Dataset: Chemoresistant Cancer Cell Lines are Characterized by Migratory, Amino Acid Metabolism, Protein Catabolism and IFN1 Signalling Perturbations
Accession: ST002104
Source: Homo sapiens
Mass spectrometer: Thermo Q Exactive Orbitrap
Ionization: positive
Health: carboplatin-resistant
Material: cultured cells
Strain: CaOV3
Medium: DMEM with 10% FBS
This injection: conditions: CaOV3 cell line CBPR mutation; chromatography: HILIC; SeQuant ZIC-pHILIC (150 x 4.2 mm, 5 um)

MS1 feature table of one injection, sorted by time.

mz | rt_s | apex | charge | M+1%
835.603 | 233 | 1.4e6 | - | -
163.133 | 233 | 1.3e6 | - | -
307.111 | 233 | 1.2e6 | - | -
397.314 | 233 | 1.1e6 | - | -
482.360 | 233 | 9.1e5 | - | -
417.336 | 233 | 8.7e5 | - | -
92.058 | 234 | 1.1e6 | - | -
211.097 | 234 | 3.4e6 | - | -
435.343 | 234 | 1.2e6 | - | -
356.279 | 234 | 9.7e5 | - | -
149.060 | 235 | 3.1e6 | - | -
177.074 | 235 | 2.2e6 | - | -
770.676 | 235 | 1.6e6 | - | -
146.986 | 235 | 1.4e6 | - | -
91.052 | 235 | 1.2e6 | - | -
345.185 | 235 | 9.8e5 | - | -
322.828 | 235 | 9.3e5 | - | -
141.114 | 235 | 8.9e5 | - | -
468.309 | 236 | 2.0e6 | - | -
327.847 | 237 | 1.2e6 | - | -
520.338 | 238 | 1.5e6 | - | -
408.325 | 238 | 1.4e6 | - | -
87.511 | 239 | 1.6e6 | - | -
290.270 | 239 | 9.2e5 | - | -
523.415 | 242 | 2.5e6 | - | -
374.317 | 243 | 2.4e6 | - | -
529.427 | 243 | 1.5e6 | - | -
840.642 | 243 | 9.1e5 | - | -
530.423 | 243 | 5.5e6 | 1 | 32
1052.870 | 243 | 4.0e6 | - | -
681.522 | 243 | 1.5e6 | - | -
502.393 | 243 | 1.2e6 | - | -
311.122 | 243 | 1.2e6 | - | -
711.381 | 243 | 9.8e5 | - | -
1054.873 | 243 | 9.6e5 | - | -
360.319 | 243 | 8.8e5 | - | -
476.307 | 244 | 1.6e6 | - | -
896.716 | 244 | 1.2e6 | - | -
139.612 | 244 | 8.7e5 | - | -
371.299 | 245 | 2.0e6 | - | -
